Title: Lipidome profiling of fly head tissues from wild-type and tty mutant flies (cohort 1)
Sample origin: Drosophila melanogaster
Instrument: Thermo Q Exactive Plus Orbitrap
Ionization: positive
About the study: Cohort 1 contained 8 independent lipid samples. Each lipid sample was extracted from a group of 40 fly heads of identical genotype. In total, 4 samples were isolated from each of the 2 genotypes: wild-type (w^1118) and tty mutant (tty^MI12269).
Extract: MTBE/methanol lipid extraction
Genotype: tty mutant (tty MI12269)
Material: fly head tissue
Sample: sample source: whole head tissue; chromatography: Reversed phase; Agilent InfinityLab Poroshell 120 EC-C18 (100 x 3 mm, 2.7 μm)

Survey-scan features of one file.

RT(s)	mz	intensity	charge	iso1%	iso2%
882	699.596	1.2e5	-	-	-
882	531.479	9.2e4	-	-	-
882	774.638	8.2e4	-	-	-
882	604.603	7.3e4	-	-	-
882	699.633	6.8e4	-	-	-
883	786.637	6.2e5	-	-	-
883	792.671	5.5e5	1	63	-
883	894.776	3.5e5	1	69	-
883	576.535	1.9e5	-	-	-
883	737.613	1.3e5	-	-	-
883	463.487	1.1e5	-	-	-
883	419.315	7.5e5	-	-	-
883	600.507	6.0e5	1	21	-
883	622.577	4.1e5	-	-	-
883	818.663	2.3e5	1	53	-
883	737.648	1.5e5	-	-	-
883	748.609	1.2e5	1	57	-
883	1060.640	1.1e5	1	83	-
883	748.644	1.1e5	-	-	-
883	893.764	7.9e4	-	-	-
883	684.650	6.5e4	-	-	-
884	746.607	7.7e5	-	-	-
884	785.669	4.6e5	1	26	-
884	359.315	1.1e5	-	-	-
884	848.698	1.1e5	-	-	-
885	383.204	3.1e5	-	-	-
885	447.347	3.1e5	-	-	-
885	787.640	3.1e5	1	37	-
885	726.567	2.4e5	1	59	-
885	784.703	1.6e5	1	50	-
885	327.008	1.6e5	-	-	-
885	616.578	1.3e5	-	-	-
885	726.602	1.0e5	-	-	-
885	922.799	7.9e4	-	-	-
885	695.602	1.0e5	-	-	-
886	747.611	4.6e5	-	-	-
886	718.560	3.5e5	1	51	-
886	579.535	3.2e5	1	45	-
886	420.319	2.6e5	-	-	-
886	734.472	1.5e5	-	-	-
886	353.378	8.3e4	-	-	-
886	1044.786	7.9e4	-	-	-
886	605.551	3.7e5	1	44	-
886	920.791	3.7e5	1	67	-
886	341.305	2.5e5	-	-	-
886	829.652	2.1e5	-	-	-
886	985.803	2.1e5	1	62	37
886	853.378	2.1e5	-	-	-
886	996.835	2.0e5	1	65	-
886	623.580	1.5e5	-	-	-
887	338.342	7.0e5	-	-	-
887	581.551	3.3e5	-	-	-
887	818.686	1.8e5	-	-	-
887	546.525	1.7e5	1	48	-
887	1055.298	1.6e5	1	92	54
887	694.562	1.4e5	-	-	-
887	529.462	3.9e5	1	45	-
887	810.682	2.6e5	1	67	-
887	824.698	2.1e5	-	-	-
887	824.735	1.8e5	1	58	-
887	368.264	7.0e4	-	-	-
888	782.687	5.5e5	-	-	-
888	828.648	3.5e5	-	-	-
888	984.800	3.4e5	-	-	-
888	946.807	3.2e5	1	60	-
888	826.714	1.5e5	-	-	-
888	584.634	1.2e5	-	-	-
888	599.653	9.9e4	-	-	-
888	535.545	7.7e4	-	-	-
888	416.373	7.5e4	-	-	-
888	905.763	7.1e4	-	-	-
888	649.644	2.3e5	-	-	-
888	1054.297	1.8e5	-	-	-
888	624.629	1.4e5	-	-	-
888	784.701	1.2e5	-	-	-
888	819.690	1.1e5	-	-	-
888	565.567	8.5e4	-	-	-
889	844.680	1.6e5	1	45	-
889	870.695	1.6e5	1	63	-
889	825.701	1.4e5	-	-	-
889	582.554	1.3e5	-	-	-
889	712.623	9.2e4	-	-	-
889	318.191	8.1e4	-	-	-
889	598.650	2.7e5	-	-	-
889	598.577	1.5e5	1	37	-
889	744.577	1.3e5	-	-	-
889	563.540	1.1e5	-	-	-
890	724.645	8.0e5	1	51	-
890	648.640	5.3e5	-	-	-
890	804.671	4.5e5	-	-	-
890	756.661	3.6e5	-	-	-
890	642.593	3.6e5	-	-	-
890	702.568	2.2e5	1	51	-
890	381.300	1.8e5	-	-	-
890	742.656	1.7e5	-	-	-
890	521.457	1.4e5	-	-	-
890	852.729	1.3e5	1	57	-
890	922.771	1.2e5	-	-	-
890	1010.815	1.1e5	-	-	-
890	623.561	1.0e5	-	-	-
890	412.451	9.0e4	-	-	-
890	399.347	8.6e4	-	-	-
890	896.712	8.0e4	-	-	-
890	650.646	7.6e4	-	-	-
890	948.815	7.5e4	-	-	-
890	407.425	7.4e4	-	-	-
890	838.714	6.7e4	-	-	-
890	625.632	6.7e4	-	-	-
890	763.641	2.9e5	-	-	-
890	355.284	1.1e5	-	-	-
890	522.431	8.6e4	-	-	-
891	628.588	2.1e5	1	49	-
891	395.425	1.6e5	-	-	-
891	644.573	1.5e5	-	-	-
891	613.462	1.1e5	-	-	-
891	667.606	2.7e5	-	-	-
891	659.522	2.7e5	1	43	-
891	549.560	8.3e4	-	-	-
892	449.472	8.7e4	-	-	-
892	745.580	8.4e4	-	-	-
893	762.637	4.8e5	-	-	-
893	1128.316	7.2e4	-	-	-
893	835.239	7.1e4	-	-	-
893	607.566	4.7e5	1	48	-
893	704.582	3.5e5	1	45	-
893	830.686	2.0e5	-	-	-
893	438.467	1.2e5	-	-	-
893	477.503	1.1e5	-	-	-
893	712.681	1.0e5	-	-	-
893	679.431	7.8e4	-	-	-
893	923.774	6.9e4	-	-	-
894	666.603	5.4e5	-	-	-
894	750.624	5.4e5	-	-	-
894	654.603	5.0e5	1	55	-
894	804.648	2.3e5	1	56	-
894	789.656	2.2e5	-	-	-
894	800.698	1.9e5	1	77	-
894	370.201	1.7e5	-	-	-
894	685.537	9.9e4	-	-	-
894	566.587	7.5e4	-	-	-
894	331.284	7.2e4	-	-	-
894	624.593	4.8e5	1	41	-
894	430.888	2.4e5	-	-	-
894	751.664	2.1e5	-	-	-
894	766.536	7.1e4	-	-	-
895	768.671	6.5e5	-	-	-
895	738.624	5.8e5	-	-	-
895	788.653	4.2e5	-	-	-
895	770.677	1.2e5	-	-	-
895	421.440	1.1e5	-	-	-
895	716.582	9.5e4	-	-	-
895	720.686	9.0e4	-	-	-
895	1129.317	8.2e4	-	-	-
895	876.801	6.9e4	-	-	-
896	379.252	4.4e5	-	-	-
896	751.628	3.0e5	-	-	-
896	728.582	1.8e5	-	-	-
896	796.703	1.6e5	-	-	-
896	660.595	1.1e5	-	-	-
896	594.618	1.1e5	-	-	-
896	590.559	1.0e5	-	-	-
896	765.578	8.2e4	-	-	-
896	786.528	6.9e4	-	-	-
896	536.958	6.7e4	-	-	-
896	755.461	2.1e5	1	53	-
896	673.538	1.7e5	-	-	-
896	580.603	1.5e5	-	-	-
896	777.643	1.2e5	-	-	-
896	1130.315	9.6e4	-	-	-
896	784.629	9.2e4	-	-	-
896	394.318	7.9e4	-	-	-
896	902.744	7.4e4	-	-	-
897	769.675	3.4e5	-	-	-
897	719.601	3.1e5	-	-	-
897	720.577	1.1e5	-	-	-
897	435.456	7.4e4	-	-	-
897	549.544	4.9e5	1	23	-
897	712.645	3.4e5	-	-	-
897	510.561	1.1e5	-	-	-
897	650.608	1.1e5	-	-	-
898	756.672	5.4e5	1	62	-
898	343.154	4.6e5	-	-	-
898	776.639	2.5e5	-	-	-
898	819.690	8.0e4	-	-	-
898	750.558	7.4e4	-	-	-
899	833.706	4.8e5	-	-	-
899	661.538	4.6e5	1	52	14
899	795.690	3.7e5	-	-	-
899	776.676	2.3e5	-	-	-
899	812.697	2.1e5	1	55	-
899	1012.831	1.5e5	-	-	-
899	933.795	7.1e4	-	-	-
899	948.822	5.7e5	-	-	-
899	425.341	4.0e5	1	33	-
899	821.706	3.3e5	-	-	-
899	739.628	3.2e5	-	-	-
899	393.315	2.1e5	-	-	-
899	339.345	2.0e5	-	-	-
899	365.320	1.7e5	-	-	-
899	525.580	1.2e5	-	-	-
